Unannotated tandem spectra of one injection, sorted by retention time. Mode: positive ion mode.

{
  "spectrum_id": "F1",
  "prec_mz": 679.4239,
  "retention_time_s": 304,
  "peakList": [[103.0396, 1], [427.0281, 1], [437.2336, 1], [495.2386, 6], [496.2509, 2], [603.4020, 1], [604.3956, 1], [621.4089, 4], [622.4152, 1], [661.3361, 1], [661.4143, 19], [662.4201, 6], [663.4272, 1], [679.4243, 100]]
}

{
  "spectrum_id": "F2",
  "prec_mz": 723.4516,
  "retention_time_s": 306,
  "peakList": [[116.0762, 3], [119.0760, 3], [199.1123, 2], [299.0800, 3], [353.0450, 3], [419.0112, 3], [423.2244, 3], [539.2739, 4], [664.6353, 3], [665.4366, 3], [666.4355, 3], [705.4382, 14], [706.4616, 4], [723.4517, 100]]
}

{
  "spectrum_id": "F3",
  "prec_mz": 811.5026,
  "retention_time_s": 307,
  "peakList": [[95.0171, 4], [123.1167, 3], [183.1509, 3], [190.0701, 3], [205.1940, 3], [262.0443, 3], [265.0843, 3], [351.1483, 3], [367.0410, 3], [408.9713, 3], [467.1710, 3], [580.0188, 4], [793.5017, 4], [811.5062, 100]]
}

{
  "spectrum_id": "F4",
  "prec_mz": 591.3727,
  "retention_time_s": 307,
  "peakList": [[116.0892, 4], [216.0360, 4], [327.0143, 4], [349.1689, 6], [367.1771, 4], [385.1844, 6], [389.1752, 4], [407.1912, 10], [455.0646, 4], [528.3399, 4], [534.3720, 4], [573.3561, 4], [589.3636, 6], [591.3725, 100]]
}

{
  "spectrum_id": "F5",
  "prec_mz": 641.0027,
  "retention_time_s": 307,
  "peakList": [[333.2027, 100], [334.2044, 15], [351.1524, 5], [602.0263, 14], [637.4090, 5]]
}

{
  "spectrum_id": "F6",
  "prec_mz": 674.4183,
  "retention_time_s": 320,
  "peakList": [[186.0693, 6], [201.0926, 17], [202.0995, 8], [245.0828, 100], [246.0856, 17], [247.0809, 7]]
}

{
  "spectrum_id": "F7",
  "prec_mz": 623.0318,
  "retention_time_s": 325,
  "peakList": [[289.9439, 5], [331.9523, 10], [351.9608, 7], [393.9703, 21], [413.9764, 14], [415.9731, 15], [455.9881, 19], [457.9803, 6], [475.9937, 21], [477.9914, 39], [540.0073, 97], [541.0099, 11], [558.0187, 32], [623.0350, 100]]
}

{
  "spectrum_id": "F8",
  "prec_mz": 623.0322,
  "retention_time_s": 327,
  "peakList": [[289.9418, 7], [331.9527, 13], [351.9607, 9], [393.9723, 21], [413.9760, 14], [415.9716, 14], [455.9869, 20], [457.9843, 7], [475.9928, 25], [477.9890, 39], [540.0053, 100], [541.0078, 12], [558.0158, 35], [623.0314, 93]]
}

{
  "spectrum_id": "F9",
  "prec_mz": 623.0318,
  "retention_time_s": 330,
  "peakList": [[289.9429, 8], [331.9538, 14], [351.9603, 10], [393.9710, 23], [413.9776, 15], [415.9718, 14], [455.9871, 21], [457.9845, 7], [475.9927, 25], [477.9898, 37], [540.0061, 100], [541.0101, 12], [558.0179, 33], [623.0335, 86]]
}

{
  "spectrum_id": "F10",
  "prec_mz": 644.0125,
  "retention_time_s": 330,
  "peakList": [[149.0617, 6], [286.9884, 84], [287.9957, 10], [300.2952, 8], [318.2954, 8], [331.1860, 16], [335.1772, 8], [335.2159, 100], [336.2223, 14], [365.1581, 8], [602.0275, 15], [641.2552, 19], [642.2765, 20], [644.0088, 33]]
}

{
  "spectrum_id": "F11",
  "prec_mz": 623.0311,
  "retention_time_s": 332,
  "peakList": [[331.9529, 10], [351.9590, 9], [353.9565, 5], [393.9699, 21], [413.9763, 15], [415.9717, 13], [455.9863, 16], [457.9839, 5], [475.9927, 22], [477.9876, 34], [540.0051, 95], [541.0091, 10], [558.0165, 32], [623.0317, 100]]
}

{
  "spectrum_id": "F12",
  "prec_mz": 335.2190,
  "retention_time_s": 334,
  "peakList": [[101.0267, 7], [123.1170, 10], [126.0279, 8], [135.0836, 6], [145.0528, 6], [159.0797, 6], [167.0416, 7], [202.1018, 13], [235.1125, 7], [269.1222, 7], [284.2645, 6], [324.2205, 8], [333.1816, 6], [335.2182, 100]]
}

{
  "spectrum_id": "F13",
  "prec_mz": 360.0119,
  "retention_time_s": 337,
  "peakList": [[99.0777, 60], [115.1149, 57], [135.0828, 58], [145.0454, 58], [156.1018, 56], [194.1208, 57], [202.1053, 100], [210.1216, 55], [221.0413, 54], [280.2226, 55], [285.1772, 68], [313.1777, 58], [321.1686, 56], [331.1865, 67]]
}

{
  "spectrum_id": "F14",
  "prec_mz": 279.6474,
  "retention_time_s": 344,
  "peakList": [[98.9895, 13], [104.1091, 23], [124.9986, 23], [135.1194, 25], [147.1201, 20], [165.0582, 13], [172.9502, 17], [181.0251, 31], [184.0741, 100], [190.9627, 23], [202.1076, 21], [216.9767, 16], [240.1007, 82], [278.0494, 15]]
}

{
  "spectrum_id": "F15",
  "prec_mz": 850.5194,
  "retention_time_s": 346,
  "peakList": [[146.9829, 39], [337.2697, 18], [359.2529, 5], [483.2450, 81], [484.2502, 23], [542.3196, 100], [543.3218, 30]]
}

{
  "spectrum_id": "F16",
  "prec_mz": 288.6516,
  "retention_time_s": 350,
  "peakList": [[107.0513, 8], [129.0750, 9], [162.0711, 7], [171.0826, 6], [177.1339, 11], [202.1106, 25], [203.1153, 9], [206.9271, 7], [233.1563, 17], [240.1008, 6], [245.1479, 7], [249.1824, 100], [250.1865, 12], [256.0070, 13]]
}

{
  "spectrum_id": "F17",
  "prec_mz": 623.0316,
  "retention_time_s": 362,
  "peakList": [[289.9441, 8], [331.9532, 12], [351.9583, 9], [393.9710, 19], [413.9745, 12], [415.9712, 13], [455.9877, 24], [457.9837, 7], [475.9914, 24], [477.9892, 38], [540.0057, 98], [541.0068, 11], [558.0150, 33], [623.0317, 100]]
}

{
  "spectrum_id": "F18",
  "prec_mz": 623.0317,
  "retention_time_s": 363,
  "peakList": [[289.9438, 7], [331.9535, 13], [351.9622, 8], [393.9711, 24], [413.9760, 14], [415.9706, 13], [455.9871, 19], [457.9826, 6], [475.9929, 26], [477.9882, 40], [540.0055, 100], [541.0106, 11], [558.0140, 32], [623.0328, 93]]
}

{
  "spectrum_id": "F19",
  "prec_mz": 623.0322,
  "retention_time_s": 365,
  "peakList": [[289.9420, 5], [331.9528, 10], [351.9619, 8], [393.9712, 21], [413.9750, 12], [415.9727, 13], [455.9875, 18], [457.9846, 6], [475.9933, 23], [477.9898, 38], [540.0071, 94], [541.0087, 12], [558.0166, 34], [623.0322, 100]]
}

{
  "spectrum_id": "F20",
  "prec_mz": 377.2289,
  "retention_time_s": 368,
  "peakList": [[95.0879, 3], [142.0791, 3], [145.0456, 5], [202.1018, 5], [245.1493, 4], [313.1756, 37], [314.1768, 5], [333.1706, 6], [334.1752, 4], [339.1940, 7], [340.1994, 3], [345.2017, 12], [351.1850, 5], [377.2275, 100]]
}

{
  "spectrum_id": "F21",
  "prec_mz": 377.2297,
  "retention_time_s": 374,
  "peakList": [[123.1212, 6], [139.0150, 8], [145.0564, 6], [157.0986, 6], [180.0923, 7], [197.1413, 6], [202.1112, 7], [259.0985, 7], [263.1254, 12], [315.1590, 6], [339.2024, 7], [345.2036, 7], [350.2354, 7], [377.2257, 100]]
}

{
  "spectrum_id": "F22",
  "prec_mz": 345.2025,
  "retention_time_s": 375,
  "peakList": [[102.0772, 7], [110.0987, 6], [202.1085, 20], [205.0862, 5], [228.1408, 6], [298.1850, 6], [299.9169, 7], [307.2219, 7], [311.2900, 8], [345.2013, 100]]
}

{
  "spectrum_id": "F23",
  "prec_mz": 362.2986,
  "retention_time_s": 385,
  "peakList": [[102.0949, 83], [123.1181, 45], [197.0119, 9], [202.1105, 19], [247.0097, 21], [283.2615, 96], [284.2648, 20], [285.2688, 10], [302.1942, 51], [303.2023, 11], [312.7630, 8], [340.3206, 100], [341.3207, 32], [345.1184, 9]]
}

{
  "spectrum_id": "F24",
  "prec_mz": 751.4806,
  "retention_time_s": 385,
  "peakList": [[184.0752, 7], [209.1183, 8], [230.0910, 4], [235.1361, 4], [258.0810, 4], [305.1315, 4], [314.9944, 4], [366.3392, 5], [467.3102, 10], [468.8721, 5], [574.3358, 5], [674.9990, 4], [693.4701, 4], [751.4785, 100]]
}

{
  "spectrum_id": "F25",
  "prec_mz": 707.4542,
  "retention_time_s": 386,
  "peakList": [[135.0040, 3], [167.0515, 4], [175.0886, 3], [184.0821, 5], [221.1174, 3], [267.1165, 3], [295.1524, 3], [346.1281, 3], [351.1964, 4], [352.7065, 3], [467.3158, 5], [539.2744, 6], [649.4447, 5], [707.4558, 100]]
}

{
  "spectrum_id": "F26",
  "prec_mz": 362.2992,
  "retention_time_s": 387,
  "peakList": [[102.0954, 60], [123.1184, 28], [145.0519, 12], [197.0085, 12], [202.1096, 18], [213.0021, 16], [229.0031, 17], [231.0176, 10], [247.0163, 15], [283.2654, 74], [284.2711, 9], [302.1942, 79], [340.3203, 100], [341.3215, 33]]
}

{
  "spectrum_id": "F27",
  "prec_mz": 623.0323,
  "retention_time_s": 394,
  "peakList": [[289.9437, 6], [331.9542, 15], [351.9616, 11], [393.9702, 27], [413.9755, 15], [415.9723, 15], [455.9849, 19], [457.9832, 6], [475.9950, 22], [477.9887, 40], [540.0064, 100], [541.0104, 12], [558.0164, 34], [623.0329, 93]]
}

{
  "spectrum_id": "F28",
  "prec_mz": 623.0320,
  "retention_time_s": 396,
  "peakList": [[289.9439, 6], [331.9552, 15], [351.9610, 7], [393.9689, 24], [413.9778, 16], [415.9732, 16], [455.9851, 18], [457.9837, 6], [475.9930, 24], [477.9893, 38], [540.0065, 100], [541.0050, 10], [558.0159, 31], [623.0325, 92]]
}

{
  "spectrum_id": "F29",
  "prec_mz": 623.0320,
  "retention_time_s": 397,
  "peakList": [[289.9438, 8], [331.9519, 12], [351.9592, 11], [393.9686, 25], [413.9760, 14], [415.9708, 16], [455.9862, 21], [457.9845, 9], [475.9940, 24], [477.9895, 44], [540.0051, 100], [541.0095, 11], [558.0176, 34], [623.0309, 88]]
}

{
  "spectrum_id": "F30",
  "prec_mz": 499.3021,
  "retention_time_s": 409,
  "peakList": [[173.0548, 14], [174.0648, 12], [187.0762, 20], [273.1082, 26], [274.1162, 12], [327.2268, 18], [353.2470, 51], [355.2180, 47], [357.1673, 100], [358.1734, 24], [373.2329, 17], [481.2882, 21], [482.3020, 12], [499.2994, 20]]
}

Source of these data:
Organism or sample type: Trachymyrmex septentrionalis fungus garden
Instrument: maXis
Study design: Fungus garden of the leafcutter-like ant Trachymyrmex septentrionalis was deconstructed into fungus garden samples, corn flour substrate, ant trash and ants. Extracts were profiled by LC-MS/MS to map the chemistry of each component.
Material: fungus garden
Method: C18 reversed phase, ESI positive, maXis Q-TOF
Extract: dichloromethane:methanol 2:1
Data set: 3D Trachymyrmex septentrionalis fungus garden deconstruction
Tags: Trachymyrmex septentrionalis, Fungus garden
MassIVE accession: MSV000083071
